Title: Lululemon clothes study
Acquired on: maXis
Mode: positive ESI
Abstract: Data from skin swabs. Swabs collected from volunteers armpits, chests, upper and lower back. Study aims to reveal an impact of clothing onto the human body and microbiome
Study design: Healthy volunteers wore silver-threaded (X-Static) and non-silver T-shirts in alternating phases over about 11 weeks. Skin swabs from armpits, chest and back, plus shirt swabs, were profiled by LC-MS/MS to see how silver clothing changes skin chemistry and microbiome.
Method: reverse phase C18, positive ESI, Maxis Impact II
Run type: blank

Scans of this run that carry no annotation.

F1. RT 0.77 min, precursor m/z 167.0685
peak_mz | relative abundance [%]
103.022 | 22
105.033 | 12
120.078 | 13
120.837 | 10
121.971 | 16
125.989 | 10
126.970 | 3
141.913 | 9
148.957 | 12
159.028 | 12
167.068 | 100

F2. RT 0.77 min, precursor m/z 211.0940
peak_mz | relative abundance [%]
107.086 | 35
113.961 | 24
142.025 | 19
149.059 | 19
179.036 | 22
192.025 | 27
193.036 | 21
194.055 | 19
195.125 | 17
198.969 | 10
200.108 | 19
211.090 | 100

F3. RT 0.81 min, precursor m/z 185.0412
peak_mz | relative abundance [%]
102.089 | 25
121.065 | 23
154.028 | 17
167.071 | 20
168.063 | 20
179.983 | 23
185.043 | 100

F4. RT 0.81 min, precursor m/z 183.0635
peak_mz | relative abundance [%]
125.096 | 22
139.015 | 19
140.968 | 14
141.051 | 18
141.959 | 32
148.979 | 15
155.035 | 20
159.968 | 100
165.090 | 27
167.094 | 23
170.062 | 25
177.986 | 29

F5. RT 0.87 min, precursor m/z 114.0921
peak_mz | relative abundance [%]
97.062 | 11
114.092 | 100

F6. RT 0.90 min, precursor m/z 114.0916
peak_mz | relative abundance [%]
96.053 | 24
114.091 | 100

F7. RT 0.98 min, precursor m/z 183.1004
peak_mz | relative abundance [%]
100.046 | 22
103.093 | 23
109.032 | 23
113.969 | 21
116.082 | 24
119.092 | 17
125.083 | 22
130.962 | 20
139.104 | 24
141.958 | 20
149.095 | 21
155.110 | 21
159.934 | 18
159.971 | 47
159.994 | 18
161.967 | 22
162.014 | 23
162.033 | 30
165.090 | 20
176.019 | 19
179.983 | 18
183.100 | 100

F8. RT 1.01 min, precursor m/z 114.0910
peak_mz | relative abundance [%]
97.071 | 12
114.091 | 100

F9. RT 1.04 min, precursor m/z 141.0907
peak_mz | relative abundance [%]
97.068 | 21
98.072 | 18
123.089 | 19
141.088 | 100

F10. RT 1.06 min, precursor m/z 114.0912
peak_mz | relative abundance [%]
97.060 | 17
114.092 | 100

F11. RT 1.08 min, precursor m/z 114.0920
peak_mz | relative abundance [%]
113.050 | 14
113.078 | 11
114.014 | 4
114.054 | 10
114.069 | 5
114.092 | 100
114.135 | 11

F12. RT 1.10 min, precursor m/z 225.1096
peak_mz | relative abundance [%]
145.103 | 8
151.039 | 12
151.115 | 7
162.091 | 11
165.094 | 12
167.076 | 10
167.104 | 12
169.084 | 11
185.082 | 14
191.148 | 11
195.941 | 9
205.080 | 6
206.084 | 15
207.138 | 16
208.071 | 10
209.152 | 13
222.997 | 11
225.109 | 100

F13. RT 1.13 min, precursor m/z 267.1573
peak_mz | relative abundance [%]
145.000 | 25
146.025 | 23
173.099 | 31
201.949 | 26
205.040 | 30
207.061 | 12
213.096 | 23
228.033 | 22
231.089 | 26
244.029 | 31
248.040 | 25
249.147 | 46
265.142 | 19
267.156 | 100

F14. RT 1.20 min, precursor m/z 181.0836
peak_mz | relative abundance [%]
90.947 | 17
105.033 | 26
121.065 | 21
141.086 | 24
150.961 | 16
155.962 | 36
157.973 | 28
159.968 | 40
162.013 | 10
165.090 | 18
176.982 | 24
177.986 | 21
181.086 | 100

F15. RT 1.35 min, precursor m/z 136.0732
peak_mz | relative abundance [%]
91.055 | 14
136.074 | 100

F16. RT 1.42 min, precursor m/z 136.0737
peak_mz | relative abundance [%]
118.946 | 15
136.073 | 100

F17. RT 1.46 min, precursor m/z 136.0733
peak_mz | relative abundance [%]
89.061 | 7
136.073 | 100

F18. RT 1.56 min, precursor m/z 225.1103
peak_mz | relative abundance [%]
114.088 | 25
116.002 | 30
140.118 | 17
149.100 | 26
191.106 | 15
194.075 | 16
199.103 | 20
207.132 | 22
225.111 | 100

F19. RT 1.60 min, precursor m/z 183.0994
peak_mz | relative abundance [%]
97.968 | 6
113.966 | 9
119.146 | 3
130.941 | 7
131.973 | 7
136.958 | 6
141.091 | 8
141.960 | 16
155.043 | 7
159.967 | 6
165.089 | 15
167.076 | 8
167.112 | 11
177.986 | 4
183.099 | 100

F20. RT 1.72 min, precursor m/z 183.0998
peak_mz | relative abundance [%]
83.091 | 18
97.970 | 12
100.076 | 9
106.944 | 9
111.087 | 13
113.061 | 11
121.097 | 12
123.080 | 16
123.945 | 12
128.108 | 9
141.053 | 13
141.970 | 7
147.083 | 12
155.107 | 14
159.968 | 10
163.937 | 14
164.123 | 13
165.089 | 20
167.078 | 10
167.109 | 7
177.981 | 12
183.099 | 100

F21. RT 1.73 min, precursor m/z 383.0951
peak_mz | relative abundance [%]
115.086 | 20
177.112 | 25
179.073 | 19
181.080 | 22
183.096 | 29
185.057 | 20
223.094 | 45
224.107 | 17
225.121 | 30
226.114 | 25
227.092 | 26
238.116 | 13
340.269 | 11
343.118 | 17
347.055 | 25
367.290 | 15
381.220 | 19
383.095 | 100

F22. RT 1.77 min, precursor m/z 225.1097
peak_mz | relative abundance [%]
109.096 | 13
111.044 | 11
160.993 | 18
163.044 | 12
177.977 | 16
189.121 | 9
191.156 | 3
202.978 | 14
207.095 | 15
225.112 | 100

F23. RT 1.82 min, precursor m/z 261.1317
peak_mz | relative abundance [%]
127.111 | 10
143.111 | 11
167.099 | 7
174.077 | 9
183.095 | 9
194.966 | 8
207.136 | 13
208.102 | 11
209.126 | 10
213.041 | 7
214.109 | 14
216.054 | 8
225.113 | 15
226.118 | 10
227.095 | 10
227.128 | 9
230.130 | 9
243.056 | 8
245.022 | 11
245.140 | 11
249.079 | 13
261.129 | 100

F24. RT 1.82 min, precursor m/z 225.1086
peak_mz | relative abundance [%]
107.086 | 17
119.050 | 14
135.119 | 12
149.131 | 14
165.099 | 8
181.112 | 17
183.991 | 8
207.099 | 19
209.117 | 21
209.158 | 11
225.109 | 100

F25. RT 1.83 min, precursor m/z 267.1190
peak_mz | relative abundance [%]
95.084 | 72
99.047 | 34
129.036 | 51
168.068 | 38
170.127 | 57
177.069 | 28
185.079 | 34
207.098 | 32
209.123 | 43
224.877 | 42
227.035 | 49
233.006 | 25
233.064 | 42
249.072 | 49
249.101 | 25
249.154 | 43
255.191 | 36
262.122 | 36
265.061 | 51
267.120 | 100

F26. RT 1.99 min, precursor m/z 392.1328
peak_mz | relative abundance [%]
151.039 | 21
152.041 | 14
163.028 | 25
165.053 | 28
168.048 | 16
179.105 | 19
187.093 | 21
191.061 | 34
193.088 | 14
197.060 | 14
212.992 | 22
217.083 | 20
217.139 | 16
223.087 | 31
225.110 | 15
257.075 | 16
269.005 | 17
284.136 | 30
303.082 | 100
304.088 | 32
314.268 | 21
390.193 | 16

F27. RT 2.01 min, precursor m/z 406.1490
peak_mz | relative abundance [%]
104.073 | 16
139.028 | 16
151.038 | 22
157.053 | 16
158.140 | 19
161.061 | 22
167.037 | 21
176.043 | 16
199.064 | 16
207.100 | 17
219.065 | 28
223.044 | 17
224.988 | 16
254.089 | 16
257.069 | 16
278.116 | 16
303.042 | 17
303.087 | 100
303.117 | 21
304.087 | 74
340.149 | 17
404.023 | 20

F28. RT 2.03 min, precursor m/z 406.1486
peak_mz | relative abundance [%]
104.070 | 20
105.094 | 10
123.039 | 11
151.035 | 17
176.141 | 8
181.052 | 10
189.050 | 11
193.062 | 11
197.063 | 10
208.108 | 10
209.069 | 10
223.093 | 12
233.086 | 9
234.078 | 11
239.117 | 9
285.078 | 12
303.088 | 100
304.089 | 22
305.092 | 12
308.064 | 10
308.103 | 11
331.059 | 10

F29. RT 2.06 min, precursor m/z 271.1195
peak_mz | relative abundance [%]
121.100 | 17
127.069 | 17
133.101 | 18
139.038 | 10
159.114 | 16
169.038 | 19
175.948 | 9
177.089 | 11
184.081 | 17
185.052 | 15
189.163 | 11
191.076 | 14
202.085 | 10
209.124 | 15
211.075 | 11
215.142 | 20
215.990 | 12
228.108 | 13
253.102 | 10
258.988 | 10
269.182 | 16
271.119 | 100

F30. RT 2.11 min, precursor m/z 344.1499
peak_mz | relative abundance [%]
107.055 | 23
123.047 | 28
160.034 | 24
165.057 | 27
179.071 | 23
181.118 | 23
183.069 | 24
193.049 | 42
194.072 | 24
203.088 | 25
211.074 | 31
212.080 | 24
226.073 | 26
228.138 | 25
244.054 | 33
267.062 | 26
275.098 | 23
285.117 | 24
291.107 | 24
317.102 | 40
328.070 | 26
344.150 | 100

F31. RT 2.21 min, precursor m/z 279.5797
peak_mz | relative abundance [%]
101.059 | 22
119.046 | 23
124.989 | 23
135.075 | 20
143.004 | 26
159.011 | 30
159.078 | 20
177.054 | 27
190.070 | 29
193.019 | 22
193.041 | 28
202.048 | 22
205.048 | 37
215.025 | 23
219.097 | 29
225.151 | 36
235.045 | 21
239.995 | 25
245.110 | 21
259.078 | 29
268.072 | 100
268.140 | 29

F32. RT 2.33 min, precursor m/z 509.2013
peak_mz | relative abundance [%]
127.035 | 15
151.045 | 15
211.075 | 34
213.085 | 18
225.091 | 18
239.105 | 14
251.128 | 100
255.052 | 17
265.107 | 23
275.106 | 16
276.105 | 17
283.116 | 19
283.150 | 23
293.120 | 18
311.131 | 62
329.104 | 17
337.084 | 16
347.159 | 37
369.102 | 15
396.136 | 15
407.115 | 14
418.306 | 15

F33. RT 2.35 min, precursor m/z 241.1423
peak_mz | relative abundance [%]
90.945 | 21
107.078 | 29
108.053 | 21
109.067 | 21
111.039 | 25
111.109 | 32
123.078 | 43
125.094 | 17
165.123 | 17
167.073 | 26
177.056 | 24
181.086 | 23
183.107 | 32
184.070 | 21
187.068 | 21
205.083 | 21
207.110 | 23
223.110 | 29
223.139 | 26
225.146 | 23
239.040 | 21
241.143 | 100

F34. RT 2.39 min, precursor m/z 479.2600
peak_mz | relative abundance [%]
110.078 | 14
151.042 | 23
209.072 | 15
215.086 | 15
217.988 | 19
221.142 | 15
230.113 | 15
241.154 | 15
251.125 | 100
252.131 | 33
255.083 | 17
265.107 | 16
267.120 | 19
281.136 | 24
283.062 | 17
292.062 | 17
295.154 | 16
300.118 | 16
301.098 | 16
347.126 | 17
459.263 | 15
461.279 | 15

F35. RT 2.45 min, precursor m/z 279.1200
peak_mz | relative abundance [%]
87.984 | 21
112.057 | 26
114.092 | 19
125.094 | 31
139.012 | 26
147.154 | 19
160.102 | 24
173.059 | 19
187.070 | 23
207.141 | 20
209.045 | 22
225.149 | 20
231.089 | 21
233.046 | 24
234.081 | 23
243.124 | 45
243.154 | 46
245.050 | 21
261.131 | 40
261.204 | 22
262.135 | 23
279.123 | 100

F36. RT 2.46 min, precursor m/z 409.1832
peak_mz | relative abundance [%]
97.036 | 53
106.032 | 77
113.097 | 46
124.038 | 36
166.050 | 45
210.080 | 36
231.201 | 36
239.092 | 45
241.048 | 39
251.091 | 39
267.299 | 39
268.080 | 50
269.080 | 50
277.110 | 45
278.159 | 46
298.131 | 46
318.994 | 39
350.126 | 38
350.219 | 39
370.737 | 41
407.219 | 45
409.181 | 100

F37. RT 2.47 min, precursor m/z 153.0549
peak_mz | relative abundance [%]
81.068 | 17
93.033 | 19
98.098 | 19
107.088 | 16
109.100 | 19
117.934 | 14
125.060 | 25
125.090 | 16
153.057 | 100

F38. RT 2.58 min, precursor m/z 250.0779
peak_mz | relative abundance [%]
87.045 | 37
95.090 | 53
97.030 | 52
98.976 | 48
107.048 | 37
113.069 | 42
115.045 | 37
125.098 | 39
133.105 | 37
135.047 | 40
141.055 | 39
169.051 | 40
169.071 | 40
175.037 | 39
185.122 | 41
189.088 | 34
189.107 | 37
193.059 | 35
206.110 | 51
219.018 | 100
241.070 | 47
250.080 | 46

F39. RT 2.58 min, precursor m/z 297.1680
peak_mz | relative abundance [%]
110.074 | 18
116.045 | 17
131.057 | 18
137.027 | 22
149.060 | 24
167.067 | 21
185.063 | 19
191.079 | 27
199.106 | 17
203.069 | 33
204.137 | 19
215.104 | 20
221.091 | 22
224.110 | 20
227.122 | 18
235.130 | 18
241.033 | 17
245.116 | 85
259.090 | 18
277.027 | 18
281.132 | 19
297.166 | 100

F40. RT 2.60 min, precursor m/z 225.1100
peak_mz | relative abundance [%]
95.049 | 22
106.060 | 18
111.046 | 22
121.069 | 20
123.084 | 18
127.076 | 16
128.081 | 22
139.076 | 18
149.073 | 22
153.095 | 28
161.094 | 18
165.135 | 29
166.094 | 16
166.130 | 18
167.146 | 19
177.046 | 18
182.116 | 16
191.148 | 18
197.099 | 18
207.101 | 17
209.105 | 25
225.109 | 100

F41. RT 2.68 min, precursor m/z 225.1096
peak_mz | relative abundance [%]
87.047 | 15
91.053 | 14
95.086 | 17
97.065 | 14
99.047 | 68
107.088 | 24
127.110 | 23
127.165 | 13
139.073 | 13
141.081 | 14
145.071 | 16
149.015 | 16
149.097 | 18
149.130 | 13
165.122 | 13
181.115 | 16
192.049 | 20
195.008 | 14
207.135 | 13
209.118 | 15
209.154 | 23
225.111 | 100

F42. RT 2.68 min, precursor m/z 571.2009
peak_mz | relative abundance [%]
167.069 | 9
181.050 | 100
181.081 | 11
182.053 | 24
199.056 | 14
217.144 | 8
230.177 | 8
239.090 | 15
257.116 | 10
266.151 | 8
267.157 | 15
283.085 | 11
283.147 | 9
295.116 | 10
302.089 | 8
319.114 | 23
325.164 | 9
343.102 | 14
344.149 | 9
438.100 | 8
493.065 | 8
517.176 | 10

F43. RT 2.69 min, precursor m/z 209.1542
peak_mz | relative abundance [%]
85.066 | 37
95.086 | 34
99.045 | 47
105.033 | 36
111.077 | 37
119.085 | 37
121.064 | 45
125.098 | 50
127.075 | 34
127.111 | 39
127.129 | 37
135.114 | 34
136.125 | 39
140.106 | 42
144.109 | 38
149.129 | 34
151.115 | 38
165.051 | 36
190.966 | 41
191.145 | 62
193.120 | 83
209.158 | 100

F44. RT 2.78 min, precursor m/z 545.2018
peak_mz | relative abundance [%]
138.063 | 25
148.063 | 32
149.073 | 25
167.089 | 25
181.052 | 27
219.109 | 27
275.098 | 30
283.155 | 35
300.142 | 25
303.127 | 27
307.114 | 34
311.144 | 29
316.099 | 24
330.141 | 25
335.143 | 24
362.130 | 26
405.140 | 24
468.135 | 34
485.323 | 27
505.324 | 26
526.597 | 27
545.204 | 100

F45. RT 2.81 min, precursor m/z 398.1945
peak_mz | relative abundance [%]
85.032 | 24
105.033 | 26
155.080 | 22
178.086 | 24
179.076 | 25
182.119 | 24
200.100 | 25
209.029 | 24
219.103 | 22
224.057 | 23
239.082 | 22
248.139 | 68
248.194 | 23
251.123 | 23
266.147 | 100
267.093 | 26
267.155 | 32
333.152 | 23
335.154 | 42
339.184 | 23
373.142 | 23
398.191 | 37

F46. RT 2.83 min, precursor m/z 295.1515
peak_mz | relative abundance [%]
99.085 | 19
111.081 | 21
125.063 | 19
135.121 | 18
157.073 | 21
168.053 | 20
181.046 | 31
183.082 | 19
201.101 | 21
202.079 | 22
223.080 | 36
223.114 | 21
223.143 | 18
227.090 | 19
233.096 | 34
237.087 | 50
243.137 | 25
248.163 | 23
261.126 | 31
277.115 | 29
279.137 | 100
295.155 | 95

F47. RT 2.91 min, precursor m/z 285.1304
peak_mz | relative abundance [%]
83.046 | 16
95.051 | 18
97.089 | 17
99.045 | 18
137.096 | 15
143.085 | 17
151.039 | 14
167.109 | 14
169.123 | 19
185.141 | 21
188.074 | 24
191.109 | 15
238.099 | 16
249.107 | 15
249.148 | 36
255.061 | 17
257.053 | 16
265.074 | 16
266.100 | 16
267.166 | 20
283.150 | 16
285.129 | 100

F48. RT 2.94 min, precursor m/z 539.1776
peak_mz | relative abundance [%]
79.900 | 13
137.059 | 13
140.080 | 15
145.047 | 12
147.047 | 12
151.037 | 18
169.085 | 13
181.050 | 100
197.078 | 33
199.063 | 21
201.064 | 12
219.099 | 19
233.079 | 14
237.115 | 22
267.156 | 51
268.166 | 15
300.080 | 12
307.152 | 16
325.091 | 15
335.146 | 14
343.103 | 14
365.217 | 13

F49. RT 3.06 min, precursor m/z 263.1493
peak_mz | relative abundance [%]
109.090 | 30
113.060 | 100
123.039 | 26
124.076 | 21
134.088 | 22
139.113 | 21
147.120 | 26
165.089 | 26
171.029 | 23
173.061 | 32
181.024 | 28
181.069 | 31
182.132 | 29
187.108 | 23
203.068 | 22
210.054 | 21
216.086 | 21
217.068 | 21
217.115 | 31
241.116 | 26
249.141 | 21
259.090 | 21

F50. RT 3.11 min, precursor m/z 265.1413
peak_mz | relative abundance [%]
107.088 | 10
123.042 | 9
123.080 | 9
135.084 | 11
137.058 | 9
147.069 | 13
159.106 | 17
173.064 | 16
179.110 | 12
185.141 | 10
190.042 | 9
197.133 | 10
203.068 | 9
203.167 | 10
205.084 | 10
209.116 | 52
231.134 | 9
246.077 | 13
247.104 | 12
249.148 | 10
249.226 | 9
265.141 | 100

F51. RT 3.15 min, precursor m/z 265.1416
peak_mz | relative abundance [%]
99.047 | 5
107.049 | 6
107.084 | 7
113.091 | 6
121.102 | 6
167.106 | 11
173.063 | 7
174.070 | 5
179.109 | 8
181.088 | 8
189.128 | 6
191.104 | 7
192.072 | 7
203.176 | 7
207.138 | 6
209.116 | 15
229.142 | 7
231.136 | 9
235.085 | 6
248.121 | 7
249.149 | 9
265.142 | 100

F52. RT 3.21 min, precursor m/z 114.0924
peak_mz | relative abundance [%]
82.500 | 4
114.092 | 100

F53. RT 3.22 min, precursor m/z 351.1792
peak_mz | relative abundance [%]
107.049 | 11
109.065 | 12
165.100 | 11
177.006 | 11
183.107 | 10
186.067 | 17
191.115 | 12
192.066 | 11
227.000 | 11
254.146 | 11
258.079 | 9
267.090 | 17
271.156 | 10
290.075 | 9
295.144 | 12
299.126 | 9
325.196 | 10
333.174 | 22
333.207 | 11
338.077 | 10
349.212 | 18
351.183 | 100

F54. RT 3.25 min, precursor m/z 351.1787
peak_mz | relative abundance [%]
95.088 | 22
99.039 | 15
103.028 | 15
113.063 | 17
115.107 | 17
141.096 | 18
165.092 | 14
191.084 | 14
192.099 | 15
196.066 | 17
223.006 | 16
227.140 | 15
231.162 | 14
262.122 | 16
267.087 | 19
294.060 | 17
301.085 | 21
316.194 | 18
317.765 | 22
334.181 | 16
349.163 | 23
351.174 | 100

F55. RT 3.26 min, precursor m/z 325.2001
peak_mz | relative abundance [%]
114.092 | 19
127.080 | 15
129.090 | 15
132.085 | 14
137.058 | 28
151.074 | 22
163.073 | 19
163.117 | 17
165.013 | 19
181.059 | 14
183.055 | 16
197.085 | 18
229.123 | 25
230.067 | 14
240.162 | 15
248.115 | 15
269.132 | 18
291.120 | 17
305.183 | 15
309.210 | 16
323.185 | 15
325.199 | 100

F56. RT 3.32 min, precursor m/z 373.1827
peak_mz | relative abundance [%]
97.065 | 11
151.045 | 12
152.079 | 12
167.107 | 12
168.102 | 12
179.034 | 16
181.050 | 12
221.074 | 12
227.150 | 16
260.092 | 12
285.124 | 13
303.097 | 15
315.664 | 14
328.158 | 12
329.061 | 12
331.094 | 14
335.231 | 12
339.195 | 14
353.212 | 12
355.125 | 16
371.170 | 22
373.184 | 100

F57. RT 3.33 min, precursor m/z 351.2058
peak_mz | relative abundance [%]
89.060 | 40
95.090 | 50
101.061 | 46
111.046 | 47
113.059 | 50
156.091 | 46
165.090 | 43
173.133 | 40
189.048 | 49
205.126 | 47
209.083 | 46
211.069 | 59
237.153 | 82
243.115 | 63
245.163 | 54
315.191 | 87
333.136 | 53
333.167 | 100
335.227 | 47
341.115 | 49
349.161 | 72
349.203 | 74

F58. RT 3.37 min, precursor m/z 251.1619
peak_mz | relative abundance [%]
116.987 | 16
117.097 | 16
133.101 | 19
141.129 | 20
156.029 | 16
163.087 | 17
165.049 | 15
165.092 | 12
167.066 | 12
173.928 | 18
189.075 | 22
193.014 | 9
207.136 | 17
209.115 | 19
215.145 | 16
217.060 | 20
221.130 | 13
229.072 | 17
233.195 | 23
235.090 | 19
242.058 | 10
251.163 | 100

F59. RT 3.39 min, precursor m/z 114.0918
peak_mz | relative abundance [%]
113.058 | 25
114.093 | 100

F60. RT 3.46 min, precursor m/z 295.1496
peak_mz | relative abundance [%]
131.050 | 20
135.046 | 24
135.117 | 23
143.085 | 16
173.093 | 20
175.156 | 23
181.078 | 22
182.124 | 18
202.048 | 18
221.023 | 22
221.121 | 20
229.210 | 18
251.110 | 19
252.118 | 23
261.059 | 16
275.125 | 26
276.192 | 16
277.103 | 18
277.139 | 22
279.176 | 31
279.239 | 21
295.151 | 100

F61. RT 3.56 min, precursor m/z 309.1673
peak_mz | relative abundance [%]
95.088 | 11
99.043 | 13
109.094 | 12
117.084 | 13
119.086 | 12
127.073 | 11
135.080 | 15
136.072 | 11
141.053 | 12
151.103 | 13
158.078 | 11
165.093 | 13
193.162 | 14
214.072 | 11
239.080 | 13
247.088 | 18
268.105 | 13
275.204 | 11
286.070 | 13
288.071 | 13
291.194 | 11
309.169 | 100

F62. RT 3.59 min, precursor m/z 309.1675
peak_mz | relative abundance [%]
85.069 | 29
99.045 | 32
99.081 | 29
111.077 | 30
113.059 | 41
133.099 | 33
135.082 | 31
137.110 | 33
157.100 | 34
169.105 | 33
183.106 | 43
197.136 | 41
215.142 | 50
219.100 | 30
221.157 | 34
256.188 | 33
267.157 | 30
272.199 | 31
274.183 | 34
289.153 | 38
291.199 | 50
309.168 | 100

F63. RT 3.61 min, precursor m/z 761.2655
peak_mz | relative abundance [%]
87.047 | 27
135.045 | 31
153.055 | 32
161.057 | 26
181.048 | 100
187.116 | 27
189.128 | 47
199.063 | 72
235.092 | 27
275.144 | 29
283.169 | 93
305.136 | 36
307.165 | 30
325.102 | 31
343.106 | 57
349.186 | 28
380.121 | 28
386.167 | 27
401.157 | 61
419.173 | 31
451.261 | 39
758.814 | 30
